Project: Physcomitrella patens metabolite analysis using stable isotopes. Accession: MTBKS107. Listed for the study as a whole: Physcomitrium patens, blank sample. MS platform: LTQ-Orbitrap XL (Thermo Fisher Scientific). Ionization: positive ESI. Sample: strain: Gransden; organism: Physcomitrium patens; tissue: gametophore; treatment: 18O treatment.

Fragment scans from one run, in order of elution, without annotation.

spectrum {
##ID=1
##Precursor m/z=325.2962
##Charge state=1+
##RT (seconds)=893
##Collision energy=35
#Peak m/z	int
194.241	2
210.220	34
211.209	3
266.295	100
278.901	1
282.948	3
}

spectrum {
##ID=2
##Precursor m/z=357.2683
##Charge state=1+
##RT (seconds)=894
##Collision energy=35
#Peak m/z	int
228.185	55
270.266	10
298.226	100
338.992	1
}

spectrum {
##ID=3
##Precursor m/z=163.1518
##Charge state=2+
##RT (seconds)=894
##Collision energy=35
#Peak m/z	int
58.017	39
59.068	60
60.081	22
89.077	21
100.971	5
107.017	60
133.593	8
135.022	12
145.174	10
182.209	8
211.284	7
224.203	72
225.360	7
252.241	100
253.268	16
266.241	37
267.200	18
268.294	5
}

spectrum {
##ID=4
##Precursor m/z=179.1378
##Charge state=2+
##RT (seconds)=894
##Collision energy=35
#Peak m/z	int
58.136	3
59.119	3
60.071	3
72.087	37
133.048	2
137.276	3
138.023	4
151.108	3
155.256	38
161.173	6
170.698	12
222.222	4
238.249	3
269.243	3
270.222	10
286.192	100
287.248	12
298.243	5
}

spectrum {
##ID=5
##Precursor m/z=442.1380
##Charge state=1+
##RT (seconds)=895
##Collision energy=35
#Peak m/z	int
177.163	44
194.119	100
236.135	5
284.192	2
356.188	6
388.206	18
389.107	3
396.314	2
398.066	1
406.139	14
406.935	3
424.144	25
425.057	2
}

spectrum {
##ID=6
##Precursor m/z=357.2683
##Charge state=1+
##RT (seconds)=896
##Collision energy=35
#Peak m/z	int
228.187	57
229.273	6
270.303	11
298.207	100
299.210	16
338.067	1
}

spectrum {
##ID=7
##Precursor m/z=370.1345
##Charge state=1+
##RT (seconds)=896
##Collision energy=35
#Peak m/z	int
231.200	2
317.133	2
334.861	31
352.807	100
}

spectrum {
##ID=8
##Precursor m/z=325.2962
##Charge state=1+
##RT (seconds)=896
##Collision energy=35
#Peak m/z	int
182.200	1
194.215	1
210.227	33
266.212	100
}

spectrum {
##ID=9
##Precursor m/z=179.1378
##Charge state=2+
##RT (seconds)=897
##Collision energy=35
#Peak m/z	int
58.048	3
59.112	4
60.063	3
72.092	33
137.040	1
138.072	3
148.191	1
155.204	39
161.130	3
170.763	5
222.262	4
238.230	3
250.257	2
270.245	10
286.260	100
287.235	8
298.291	6
299.235	1
}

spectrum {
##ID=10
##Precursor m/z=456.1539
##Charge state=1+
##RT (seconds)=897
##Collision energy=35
#Peak m/z	int
146.089	1
164.086	2
188.125	1
190.848	3
208.181	100
211.981	5
249.025	2
250.067	2
290.008	1
299.078	2
316.073	7
334.027	19
351.966	10
370.164	54
410.148	2
412.229	2
420.257	3
438.092	25
}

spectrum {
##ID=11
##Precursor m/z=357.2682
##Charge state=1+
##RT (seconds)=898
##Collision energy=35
#Peak m/z	int
228.221	56
229.176	6
250.306	1
270.261	12
271.288	1
298.248	100
299.278	16
}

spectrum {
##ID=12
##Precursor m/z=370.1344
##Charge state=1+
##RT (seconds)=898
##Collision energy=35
#Peak m/z	int
230.976	2
248.972	1
316.873	4
335.103	24
352.864	100
}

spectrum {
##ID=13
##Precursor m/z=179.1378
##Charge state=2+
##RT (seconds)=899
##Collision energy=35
#Peak m/z	int
58.076	2
59.055	4
60.152	2
72.099	34
137.013	2
138.030	3
151.132	2
155.244	36
161.067	5
170.634	5
222.317	4
238.283	2
250.334	2
269.636	2
270.335	9
286.188	100
287.257	11
298.207	6
}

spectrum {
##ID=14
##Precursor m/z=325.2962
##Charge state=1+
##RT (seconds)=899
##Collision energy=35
#Peak m/z	int
192.108	2
210.197	30
238.264	8
266.242	100
307.082	1
}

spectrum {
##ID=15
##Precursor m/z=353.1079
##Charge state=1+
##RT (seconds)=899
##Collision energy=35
#Peak m/z	int
105.139	3
213.111	2
230.012	1
230.990	15
248.970	7
288.753	2
294.329	2
306.895	2
307.901	3
311.947	19
316.061	1
316.738	17
325.072	2
333.262	2
334.869	100
335.918	2
336.962	6
343.953	3
}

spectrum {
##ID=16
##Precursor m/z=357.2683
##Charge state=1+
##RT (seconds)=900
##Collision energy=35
#Peak m/z	int
228.189	55
229.245	5
270.255	10
298.191	100
299.249	16
337.912	1
339.053	3
340.090	1
}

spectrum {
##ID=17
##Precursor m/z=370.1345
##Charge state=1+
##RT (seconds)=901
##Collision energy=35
#Peak m/z	int
231.160	2
248.903	1
316.722	3
325.161	1
329.065	2
334.329	6
334.984	23
352.833	100
}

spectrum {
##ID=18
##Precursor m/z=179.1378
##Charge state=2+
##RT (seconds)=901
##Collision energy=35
#Peak m/z	int
58.034	4
59.184	5
60.117	3
72.085	38
107.046	3
133.127	4
135.048	3
137.298	4
138.100	9
151.073	7
155.279	49
161.087	11
170.669	12
222.132	4
270.346	11
286.220	100
287.219	16
298.308	6
}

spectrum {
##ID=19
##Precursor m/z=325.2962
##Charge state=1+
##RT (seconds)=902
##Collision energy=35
#Peak m/z	int
148.188	1
192.123	5
196.230	1
210.188	31
238.299	9
266.218	100
283.997	1
307.011	2
308.085	2
}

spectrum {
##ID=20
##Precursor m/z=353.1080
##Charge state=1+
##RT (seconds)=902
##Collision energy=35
#Peak m/z	int
105.049	2
213.248	3
231.053	10
241.080	5
249.079	3
280.121	3
286.963	2
294.222	7
307.066	7
308.151	3
308.836	3
311.677	38
316.776	8
329.730	2
333.092	3
334.875	100
337.089	13
337.852	5
}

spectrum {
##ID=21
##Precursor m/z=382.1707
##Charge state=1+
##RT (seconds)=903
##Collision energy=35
#Peak m/z	int
202.193	1
220.150	100
}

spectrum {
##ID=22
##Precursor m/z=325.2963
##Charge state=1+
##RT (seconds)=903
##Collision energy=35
#Peak m/z	int
163.176	2
182.206	1
192.204	6
194.199	2
210.230	32
266.190	100
279.131	1
283.735	1
306.997	4
308.245	3
}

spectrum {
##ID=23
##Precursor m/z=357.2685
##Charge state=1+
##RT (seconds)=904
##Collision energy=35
#Peak m/z	int
200.049	1
228.220	53
236.227	1
250.209	1
269.112	2
270.273	11
298.233	100
312.108	3
321.259	1
339.036	5
}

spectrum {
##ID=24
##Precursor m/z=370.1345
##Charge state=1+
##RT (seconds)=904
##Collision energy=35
#Peak m/z	int
163.025	3
231.049	3
241.150	2
256.977	2
280.918	2
311.311	4
316.377	2
316.997	4
323.986	3
325.106	6
328.976	12
334.015	6
334.921	36
341.326	2
347.701	3
352.345	37
352.989	100
361.181	3
}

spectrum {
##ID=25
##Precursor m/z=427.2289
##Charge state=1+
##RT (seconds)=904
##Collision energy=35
#Peak m/z	int
220.193	8
381.906	100
409.172	2
}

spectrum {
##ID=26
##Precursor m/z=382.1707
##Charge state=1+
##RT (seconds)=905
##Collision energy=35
#Peak m/z	int
202.152	1
220.154	100
}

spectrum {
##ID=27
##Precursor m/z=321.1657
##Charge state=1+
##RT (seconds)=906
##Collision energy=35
#Peak m/z	int
276.104	100
303.014	1
}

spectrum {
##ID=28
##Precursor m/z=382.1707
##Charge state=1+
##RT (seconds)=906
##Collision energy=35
#Peak m/z	int
184.216	1
185.193	1
203.229	1
213.172	2
220.143	70
221.159	100
337.145	1
365.076	3
}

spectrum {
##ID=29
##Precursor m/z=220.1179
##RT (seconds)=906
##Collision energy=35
#Peak m/z	int
72.052	2
90.027	36
116.095	5
166.136	1
174.184	5
184.085	28
202.088	100
}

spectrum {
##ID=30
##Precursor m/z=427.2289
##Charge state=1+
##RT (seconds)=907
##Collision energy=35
#Peak m/z	int
220.144	7
381.917	100
409.070	1
}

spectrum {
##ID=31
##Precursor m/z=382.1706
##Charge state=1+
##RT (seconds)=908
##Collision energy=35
#Peak m/z	int
220.243	100
}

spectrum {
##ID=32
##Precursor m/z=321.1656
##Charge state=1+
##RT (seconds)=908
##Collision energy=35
#Peak m/z	int
276.120	100
}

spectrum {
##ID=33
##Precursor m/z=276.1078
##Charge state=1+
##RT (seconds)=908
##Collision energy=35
#Peak m/z	int
126.126	4
138.087	25
144.156	4
168.022	39
186.094	100
}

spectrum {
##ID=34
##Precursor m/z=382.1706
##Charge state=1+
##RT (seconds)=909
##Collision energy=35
#Peak m/z	int
202.199	2
203.229	2
213.198	2
220.276	89
221.229	100
365.354	2
367.245	2
}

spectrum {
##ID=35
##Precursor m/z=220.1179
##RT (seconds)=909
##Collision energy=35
#Peak m/z	int
72.105	2
90.035	42
116.020	6
166.154	1
184.219	31
202.118	100
210.855	1
}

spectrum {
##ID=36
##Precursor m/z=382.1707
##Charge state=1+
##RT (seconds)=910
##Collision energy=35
#Peak m/z	int
220.136	100
}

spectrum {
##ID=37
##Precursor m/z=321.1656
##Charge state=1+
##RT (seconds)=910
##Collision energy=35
#Peak m/z	int
276.097	100
}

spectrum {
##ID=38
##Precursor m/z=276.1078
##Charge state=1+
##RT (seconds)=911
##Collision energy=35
#Peak m/z	int
126.122	5
138.108	23
144.155	4
167.993	37
186.042	100
}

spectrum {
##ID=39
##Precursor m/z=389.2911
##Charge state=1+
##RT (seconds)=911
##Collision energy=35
#Peak m/z	int
232.340	1
260.229	59
302.365	13
330.265	100
}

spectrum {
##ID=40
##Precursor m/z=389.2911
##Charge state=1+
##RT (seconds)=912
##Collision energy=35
#Peak m/z	int
232.237	1
260.214	61
302.325	11
330.239	100
}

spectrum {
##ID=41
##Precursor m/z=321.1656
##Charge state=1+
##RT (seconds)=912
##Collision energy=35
#Peak m/z	int
276.096	100
}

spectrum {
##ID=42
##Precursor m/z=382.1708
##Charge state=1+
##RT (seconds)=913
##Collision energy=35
#Peak m/z	int
202.119	1
220.141	100
364.111	2
}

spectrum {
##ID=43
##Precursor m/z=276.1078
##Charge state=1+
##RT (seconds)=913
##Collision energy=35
#Peak m/z	int
126.155	5
138.086	24
168.030	38
186.090	100
}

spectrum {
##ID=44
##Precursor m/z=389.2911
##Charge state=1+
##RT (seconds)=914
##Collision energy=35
#Peak m/z	int
232.191	1
260.234	60
302.330	13
330.243	100
}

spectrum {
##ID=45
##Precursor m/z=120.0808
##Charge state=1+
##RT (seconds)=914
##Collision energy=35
#Peak m/z	int
79.144	4
91.181	5
93.109	100
102.150	2
103.049	70
108.542	1
}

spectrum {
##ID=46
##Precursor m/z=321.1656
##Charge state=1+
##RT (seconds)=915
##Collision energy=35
#Peak m/z	int
276.117	100
303.075	2
}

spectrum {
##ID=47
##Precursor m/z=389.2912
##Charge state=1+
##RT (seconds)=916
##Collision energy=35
#Peak m/z	int
260.198	59
302.282	12
330.290	100
}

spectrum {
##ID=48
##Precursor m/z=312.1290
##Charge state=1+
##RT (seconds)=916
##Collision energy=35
#Peak m/z	int
105.113	3
127.087	2
182.114	4
183.211	2
231.006	22
249.234	7
259.079	5
266.093	2
276.312	11
276.952	100
}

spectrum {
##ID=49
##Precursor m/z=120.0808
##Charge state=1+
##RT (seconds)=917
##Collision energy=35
#Peak m/z	int
73.987	4
79.032	3
91.026	8
93.113	100
103.095	73
}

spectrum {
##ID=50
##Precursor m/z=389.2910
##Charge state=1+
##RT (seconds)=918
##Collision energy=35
#Peak m/z	int
260.203	58
302.292	13
330.244	100
}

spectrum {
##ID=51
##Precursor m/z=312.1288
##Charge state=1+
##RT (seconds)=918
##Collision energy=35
#Peak m/z	int
105.047	3
127.164	2
165.180	2
182.141	11
183.137	5
231.027	20
249.102	7
259.206	5
266.150	2
276.900	100
}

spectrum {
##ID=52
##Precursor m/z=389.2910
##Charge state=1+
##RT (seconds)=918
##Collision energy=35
#Peak m/z	int
232.210	1
260.225	63
261.218	17
302.301	13
303.320	4
330.283	100
331.248	35
}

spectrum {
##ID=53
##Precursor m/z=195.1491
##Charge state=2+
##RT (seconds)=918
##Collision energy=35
#Peak m/z	int
58.036	18
59.069	14
60.109	13
107.050	65
126.189	28
133.117	8
138.077	83
139.132	6
224.225	53
225.191	8
232.244	11
302.258	100
303.240	23
316.230	10
318.281	7
330.224	38
331.271	14
332.320	5
}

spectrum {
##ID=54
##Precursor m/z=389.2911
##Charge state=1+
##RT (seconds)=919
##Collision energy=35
#Peak m/z	int
260.229	65
261.146	8
302.262	13
303.298	2
330.295	100
331.328	19
348.002	1
}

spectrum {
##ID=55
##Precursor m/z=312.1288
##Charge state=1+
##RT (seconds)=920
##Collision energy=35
#Peak m/z	int
105.047	3
127.096	1
136.160	3
165.115	7
166.170	3
180.225	1
182.123	36
183.216	14
231.010	24
249.084	9
259.106	5
266.085	2
276.284	13
276.944	100
284.163	2
294.164	4
295.131	6
}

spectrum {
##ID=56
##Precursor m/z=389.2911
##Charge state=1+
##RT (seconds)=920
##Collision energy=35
#Peak m/z	int
232.156	2
260.239	65
261.229	24
302.287	13
303.321	7
330.247	100
331.266	54
348.901	2
}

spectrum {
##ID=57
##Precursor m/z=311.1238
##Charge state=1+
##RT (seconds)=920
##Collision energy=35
#Peak m/z	int
136.114	8
147.173	2
165.098	20
182.085	100
248.095	2
293.049	2
294.091	8
}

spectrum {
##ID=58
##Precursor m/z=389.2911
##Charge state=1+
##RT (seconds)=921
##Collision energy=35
#Peak m/z	int
232.285	1
260.227	64
261.266	9
297.047	1
302.293	13
330.217	100
331.276	19
347.660	1
371.108	1
}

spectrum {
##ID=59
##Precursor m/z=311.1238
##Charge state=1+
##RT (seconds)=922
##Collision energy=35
#Peak m/z	int
147.108	1
165.085	20
182.093	100
248.259	2
293.237	3
294.139	8
}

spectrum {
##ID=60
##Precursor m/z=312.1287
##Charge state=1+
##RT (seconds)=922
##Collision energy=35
#Peak m/z	int
105.050	4
114.105	2
137.057	2
165.117	4
166.087	5
182.088	17
183.185	27
231.023	23
248.133	1
249.037	9
259.169	5
266.029	2
270.980	2
276.961	100
284.044	7
294.079	4
295.040	19
297.131	2
}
